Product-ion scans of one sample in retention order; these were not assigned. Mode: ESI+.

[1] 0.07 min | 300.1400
mz	rel. int.
165.137	3
179.974	3
212.011	6
226.163	4
229.810	4
236.960	3
240.141	5
242.091	6
243.238	3
254.221	8
258.177	4
264.200	11
265.091	8
282.183	36
283.131	100

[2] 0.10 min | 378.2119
mz	rel. int.
97.064	100
99.044	92
311.271	48
342.320	43
345.701	48
356.088	50

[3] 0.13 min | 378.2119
mz	rel. int.
95.130	11
97.060	25
99.023	40
115.081	21
139.022	10
141.106	24
142.076	15
157.061	23
169.090	16
232.112	14
245.966	12
258.009	9
292.948	12
315.209	15
318.222	29
333.904	11
336.232	20
337.136	12
342.922	41
355.133	10
360.132	100
361.146	93

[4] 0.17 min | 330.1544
mz	rel. int.
169.070	8
182.992	3
186.083	12
187.104	12
188.140	5
207.225	8
239.212	3
253.135	10
266.852	4
270.164	40
272.221	6
273.186	4
283.050	4
284.237	5
285.204	4
295.224	15
302.199	4
312.111	20
313.141	100

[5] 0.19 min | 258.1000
mz	rel. int.
97.014	3
186.229	4
198.155	9
213.081	12
223.170	14
240.126	42
241.094	100

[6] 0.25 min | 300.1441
mz	rel. int.
220.900	3
225.164	4
240.164	8
254.228	11
255.286	9
263.980	5
265.127	5
272.282	4
282.212	29
283.143	100

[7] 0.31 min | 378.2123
mz	rel. int.
97.097	13
99.084	44
111.104	11
113.093	20
115.100	17
127.123	10
132.090	9
141.173	13
151.098	10
155.162	9
157.081	18
171.029	15
183.164	10
248.111	19
315.078	9
318.030	11
319.050	13
320.156	21
342.331	9
343.225	30
360.253	98
361.126	100

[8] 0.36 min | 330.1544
mz	rel. int.
169.087	7
186.088	16
187.073	10
207.159	12
237.241	4
240.991	3
253.145	15
254.095	5
256.270	13
258.147	4
267.308	7
268.241	4
270.262	33
271.109	5
272.180	6
284.198	7
285.147	9
295.100	27
299.301	4
312.309	28
313.169	100

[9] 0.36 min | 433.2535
mz	rel. int.
95.058	6
97.875	5
98.984	100
100.867	5
106.910	6
123.081	7
128.105	6
133.084	9
165.050	6
180.791	5
208.952	10
210.950	14
259.808	5
265.991	9
266.859	6
267.196	6
287.693	5
311.081	6
399.950	6

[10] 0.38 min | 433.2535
mz	rel. int.
85.026	9
275.140	24
289.219	12
303.109	17
307.240	9
313.188	13
319.048	10
320.930	60
322.203	9
322.937	39
331.127	10
345.273	14
348.984	10
361.147	10
370.171	9
373.036	23
375.331	17
389.010	15
391.321	12
397.072	12
415.280	100
416.206	96

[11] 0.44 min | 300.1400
mz	rel. int.
110.875	3
139.137	3
153.162	3
197.996	3
237.179	6
240.298	6
241.234	3
254.185	5
255.143	5
257.096	3
257.947	3
258.992	5
264.199	8
265.312	4
281.006	3
282.241	26
283.096	100

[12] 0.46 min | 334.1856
mz	rel. int.
97.058	37
101.089	40
113.089	18
115.137	18
123.019	13
125.117	10
131.161	7
139.084	9
141.082	10
149.060	24
151.159	8
157.119	11
167.150	25
169.120	24
171.175	33
257.169	16
267.235	8
271.109	7
274.205	9
299.161	25
316.202	38
317.137	100

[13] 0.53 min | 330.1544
mz	rel. int.
145.128	7
169.077	8
186.131	12
187.053	9
188.116	11
207.231	19
238.287	8
253.192	15
256.322	10
267.130	12
268.254	8
269.231	11
270.208	31
271.234	6
272.274	9
274.111	8
284.188	8
285.253	13
295.234	11
311.250	7
312.178	31
313.116	100

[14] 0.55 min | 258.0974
mz	rel. int.
197.797	6
212.116	3
213.203	9
223.216	7
240.162	24
241.103	100

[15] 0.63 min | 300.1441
mz	rel. int.
194.104	4
199.007	4
240.250	5
254.287	11
255.180	4
264.215	6
265.094	10
282.145	33
283.202	100

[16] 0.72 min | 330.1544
mz	rel. int.
145.128	7
169.145	7
186.088	15
187.140	9
188.147	4
207.241	11
238.129	5
244.945	4
253.227	13
256.298	10
267.240	6
269.165	9
270.285	28
272.152	3
274.144	3
281.188	5
284.136	5
285.234	5
295.077	15
311.342	7
312.292	27
313.142	100

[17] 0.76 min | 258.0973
mz	rel. int.
165.039	3
198.046	4
213.184	9
216.982	6
223.181	21
240.148	25
241.115	100
243.160	3

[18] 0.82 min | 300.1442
mz	rel. int.
123.081	3
168.184	4
207.227	3
237.214	5
240.172	8
242.152	4
254.281	11
255.132	4
257.081	4
258.219	4
265.171	8
277.046	3
281.243	6
282.205	39
283.206	100

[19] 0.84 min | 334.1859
mz	rel. int.
99.044	16
109.088	23
111.127	15
113.087	34
115.122	25
123.138	11
141.150	8
149.078	26
151.154	8
155.182	13
157.053	16
164.909	10
167.140	23
169.150	29
171.125	37
187.127	9
204.170	8
267.258	8
271.042	14
299.099	15
316.089	37
317.143	100

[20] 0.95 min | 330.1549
mz	rel. int.
97.070	6
166.834	6
169.095	9
186.094	16
187.235	11
188.144	7
207.058	12
253.150	10
256.229	10
267.316	5
268.298	8
270.318	28
271.180	10
272.155	6
285.102	9
286.112	5
287.208	8
288.933	8
295.311	14
298.192	5
312.248	34
313.094	100

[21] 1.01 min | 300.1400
mz	rel. int.
168.117	3
212.123	4
223.027	5
226.044	5
237.051	4
239.755	8
240.788	6
242.215	6
254.186	12
259.071	4
265.289	4
272.299	3
282.099	27
283.189	83
300.139	100

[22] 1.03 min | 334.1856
mz	rel. int.
97.028	39
99.131	21
101.128	44
109.028	21
111.037	18
113.064	31
115.118	23
123.100	12
141.146	16
155.111	13
157.187	12
167.154	14
169.111	28
171.109	40
204.141	12
257.238	22
274.184	9
275.134	9
289.075	9
299.249	25
316.186	40
317.193	100

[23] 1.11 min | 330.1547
mz	rel. int.
169.043	13
183.109	6
186.110	17
187.099	9
188.195	11
198.233	4
207.171	17
235.049	5
238.283	4
253.182	11
268.224	10
269.040	5
270.223	34
271.241	4
272.209	5
285.216	9
294.115	5
295.212	16
302.220	5
311.192	6
312.173	32
313.148	100

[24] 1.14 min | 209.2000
mz	rel. int.
100.125	4
113.117	5
135.168	7
139.161	8
149.045	32
151.045	12
163.051	15
165.102	4
167.102	39
177.103	7
181.137	14
182.202	10
191.128	100

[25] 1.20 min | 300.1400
mz	rel. int.
168.150	3
194.088	3
207.950	4
225.207	7
240.119	9
241.156	8
242.145	4
254.257	14
255.089	4
258.133	6
259.032	7
264.097	6
265.224	11
282.048	43
283.114	100

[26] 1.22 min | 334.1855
mz	rel. int.
99.053	25
101.080	35
109.050	18
111.120	12
113.027	35
115.108	23
123.005	11
125.092	9
127.112	8
149.071	27
155.143	9
157.058	24
167.175	17
169.095	26
171.164	27
227.203	8
271.156	11
274.165	8
289.201	8
299.152	27
315.971	25
317.141	100

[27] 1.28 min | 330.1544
mz	rel. int.
145.047	4
169.029	11
186.147	8
187.137	11
188.152	6
203.202	5
207.200	12
253.176	13
256.230	7
267.147	8
268.228	8
269.234	8
270.229	30
271.108	4
285.347	11
289.246	5
293.997	6
295.181	11
302.072	4
311.367	6
312.261	39
313.159	100

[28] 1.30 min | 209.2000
mz	rel. int.
113.108	4
121.051	4
127.045	3
135.141	9
139.080	10
149.057	34
151.120	14
153.191	8
163.163	12
167.086	32
173.176	7
177.207	7
191.089	100

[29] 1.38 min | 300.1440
mz	rel. int.
168.105	3
199.144	2
202.153	3
212.159	3
225.181	4
227.282	4
237.232	4
240.139	8
241.077	3
242.034	4
244.128	3
254.135	8
255.269	5
259.048	2
265.074	2
268.191	3
282.161	36
283.129	68
300.142	100

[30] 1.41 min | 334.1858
mz	rel. int.
97.057	30
99.136	14
101.061	43
109.081	20
111.144	12
115.034	23
123.136	19
130.961	9
141.095	14
149.093	18
155.141	14
157.117	10
167.085	17
169.096	26
171.085	34
257.076	20
271.129	11
289.143	11
298.037	7
299.117	23
316.246	33
317.176	100

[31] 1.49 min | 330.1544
mz	rel. int.
123.165	3
169.117	10
175.139	4
186.037	8
187.039	8
188.074	4
207.212	8
213.178	3
253.250	5
255.318	3
256.114	5
258.152	6
267.027	6
270.274	26
271.103	7
272.310	4
284.239	5
285.058	4
295.195	10
312.333	26
313.159	72
330.156	100

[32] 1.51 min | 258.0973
mz	rel. int.
90.107	3
196.070	4
213.219	6
222.180	3
223.165	12
230.076	8
240.160	30
241.107	100

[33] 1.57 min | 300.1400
mz	rel. int.
166.103	4
183.119	4
222.249	4
223.233	4
240.243	8
241.063	4
242.163	5
243.212	4
253.225	4
254.173	11
264.147	3
282.085	27
283.145	100

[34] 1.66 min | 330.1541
mz	rel. int.
137.125	5
145.040	6
153.143	4
169.121	11
186.129	15
187.211	9
188.211	6
198.255	6
207.232	6
227.200	4
253.159	14
255.155	4
256.181	10
258.196	4
269.219	9
270.278	26
272.301	7
285.261	5
295.230	20
311.276	8
312.239	38
313.170	100

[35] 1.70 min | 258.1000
mz	rel. int.
109.124	6
183.195	4
198.168	5
199.110	6
212.139	6
213.151	7
223.228	11
226.204	4
230.249	4
240.182	33
241.143	100

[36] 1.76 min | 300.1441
mz	rel. int.
106.102	3
123.078	4
194.184	4
199.202	3
212.126	3
226.201	3
228.234	5
232.283	3
237.067	3
240.144	9
241.079	5
242.182	5
254.260	13
255.169	5
264.150	3
265.035	9
272.213	4
282.196	62
283.158	100

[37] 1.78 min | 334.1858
mz	rel. int.
101.066	38
109.056	20
111.141	14
115.070	27
123.059	10
129.142	7
131.168	10
141.154	14
149.058	19
157.059	16
167.170	19
169.075	22
171.087	44
227.137	7
229.143	9
257.114	26
267.231	11
271.209	11
275.009	11
299.140	19
316.145	33
317.185	100

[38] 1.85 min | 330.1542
mz	rel. int.
169.077	8
185.181	4
186.145	19
187.107	12
188.168	10
197.143	6
198.116	5
207.063	16
213.181	4
253.169	18
256.256	11
268.316	11
270.166	48
271.158	9
272.188	11
284.298	6
285.151	5
288.120	7
295.208	8
302.371	5
312.181	35
313.167	100

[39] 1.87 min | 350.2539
mz	rel. int.
115.097	4
143.064	8
144.174	7
171.107	100
218.101	92
332.114	10
333.141	7

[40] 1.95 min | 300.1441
mz	rel. int.
106.060	3
151.022	4
209.250	3
214.927	3
237.266	3
240.197	8
241.157	6
242.129	5
253.231	5
254.232	10
282.174	37
283.156	100

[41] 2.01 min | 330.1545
mz	rel. int.
145.074	7
169.157	8
183.185	5
186.102	18
187.154	7
188.154	9
207.193	11
211.039	4
245.001	7
253.170	15
256.222	6
258.134	5
259.227	4
267.077	8
269.309	7
270.201	28
271.096	7
272.278	8
295.229	9
312.215	33
313.142	100
313.764	4

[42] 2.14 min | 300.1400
mz	rel. int.
146.082	3
171.068	3
224.957	4
236.165	3
237.118	5
239.087	3
239.984	9
242.153	7
254.131	6
254.991	4
256.187	7
265.296	9
272.300	4
282.062	45
283.170	100

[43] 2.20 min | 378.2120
mz	rel. int.
99.106	5
123.087	4
157.122	4
210.127	4
280.904	10
315.095	5
316.916	6
318.165	4
320.154	4
332.177	5
334.183	4
342.238	4
343.208	10
346.012	5
346.913	5
354.917	11
355.992	4
359.376	5
360.295	34
361.100	26
369.386	100
370.289	9

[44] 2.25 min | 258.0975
mz	rel. int.
104.118	30
117.048	4
126.161	9
198.121	5
212.132	9
213.165	6
215.162	10
223.080	9
226.121	9
230.165	5
239.168	8
240.145	55
241.112	100

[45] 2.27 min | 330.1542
mz	rel. int.
130.118	6
169.123	11
186.042	10
187.200	10
188.152	8
207.137	10
253.146	15
255.104	10
263.215	11
267.168	10
268.247	7
269.296	8
270.317	34
272.197	6
276.838	6
284.192	10
295.185	21
298.104	12
302.347	8
311.278	8
312.198	50
313.184	100

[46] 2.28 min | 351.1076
mz	rel. int.
115.094	19
143.089	13
144.169	5
145.824	5
163.116	6
167.818	5
171.120	100
172.124	12
192.095	17
193.101	10
210.128	17
218.156	6
252.908	5

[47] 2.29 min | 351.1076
mz	rel. int.
87.080	5
143.111	4
144.132	9
159.090	4
163.143	5
171.111	100
172.186	18
193.050	4
210.103	68
211.203	25
218.127	76
219.115	15
293.123	19
303.325	8
304.331	25
305.363	8
309.111	7
315.196	5
329.176	4
332.398	27
333.333	36
333.964	4

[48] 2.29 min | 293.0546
mz	rel. int.
197.042	39
215.037	97
243.011	14
261.012	100
274.997	56

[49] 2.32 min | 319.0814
mz	rel. int.
133.171	12
156.970	11
162.088	12
163.123	17
164.184	9
172.135	9
177.156	13
192.169	15
200.226	11
207.166	14
221.275	21
259.217	17
265.286	24
272.205	18
273.116	50
275.038	15
277.153	16
286.993	15
299.316	16
300.270	62
301.259	100
302.196	38

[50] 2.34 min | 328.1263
mz	rel. int.
89.101	14
114.036	36
133.042	40
134.048	25
177.175	24
178.182	17
221.170	10
222.131	16
239.142	6
240.166	7
266.296	4
268.216	6
272.121	4
283.333	16
284.225	13
285.194	7
292.153	5
293.124	32
296.204	5
310.100	41
311.160	100
319.226	9

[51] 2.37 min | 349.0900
mz	rel. int.
88.079	18
133.125	3
163.083	5
191.167	6
192.036	4
209.090	35
210.112	34
243.168	3
289.060	8
291.129	7
302.264	8
303.190	15
314.207	5
317.260	4
330.287	24
331.237	56
332.073	7
340.326	100

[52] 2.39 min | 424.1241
mz	rel. int.
132.043	19
364.375	4
366.119	6
368.144	3
388.060	3
405.185	4
406.371	18
407.378	21
415.335	100

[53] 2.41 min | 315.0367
mz	rel. int.
187.119	3
219.053	7
255.050	5
283.015	100
296.128	4
297.197	10

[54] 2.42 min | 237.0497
mz	rel. int.
119.062	21
123.119	5
141.057	8
159.099	7
177.136	14
179.141	8
194.223	4
201.111	5
205.067	100
209.173	3
218.223	3
220.271	6

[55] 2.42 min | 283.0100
mz	rel. int.
89.068	70
133.033	96
150.177	14
151.093	6
177.175	100
195.203	20
209.161	4
219.002	3
221.144	18
223.102	10
225.068	5
239.134	20
241.236	3
247.290	4
251.243	8
265.187	53
266.147	32

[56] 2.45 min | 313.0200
mz	rel. int.
132.948	15
137.157	14
171.939	12
181.104	100
183.078	20
195.161	25
213.124	15
225.146	22
227.080	36
231.199	100
237.226	32
238.182	32
239.186	30
252.110	31
253.225	21
255.178	36
268.168	15
269.090	11
280.107	37
281.183	31
294.261	26
295.279	25

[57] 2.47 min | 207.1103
mz	rel. int.
57.017	6
111.102	19
115.103	10
119.094	4
124.989	9
131.089	35
133.072	28
135.036	7
137.125	6
146.105	4
147.100	17
149.058	10
151.135	15
163.106	5
164.146	11
165.097	21
170.942	7
179.108	23
188.138	13
189.187	100
190.239	20

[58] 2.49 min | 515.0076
mz	rel. int.
104.992	34
186.995	100
268.999	50

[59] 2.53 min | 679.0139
mz	rel. int.
104.992	11
186.995	49
268.999	100

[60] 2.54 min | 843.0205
mz	rel. int.
514.988	18
596.938	6
678.003	9
678.994	100
760.911	41

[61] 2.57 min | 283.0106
mz	rel. int.
105.008	16
133.045	100
165.179	11
166.142	10
167.213	7
177.112	84
185.144	16
193.114	12
195.062	26
198.228	6
208.114	16
209.124	18
221.193	10
223.201	18
225.082	9
237.171	13
239.227	17
247.259	38
251.056	9
264.240	6
265.200	92
266.237	15

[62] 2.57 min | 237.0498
mz	rel. int.
105.065	4
109.105	7
119.091	23
159.104	7
161.986	6
163.025	18
173.134	3
179.216	4
181.064	4
205.031	100
219.084	29

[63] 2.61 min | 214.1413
mz	rel. int.
112.128	6
113.123	17
113.957	7
131.026	11
138.107	7
140.160	16
166.902	11
171.205	6
173.129	20
178.195	29
182.133	20
186.126	44
195.144	42
196.159	100
197.004	19

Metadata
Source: Homo sapiens
Instrument: LTQ Velos ETD
Sample: clinical group: reference population, no known metabolic disease; material: cerebrospinal fluid; method: LC-MS/MS lipidomics, positive mode
Dataset: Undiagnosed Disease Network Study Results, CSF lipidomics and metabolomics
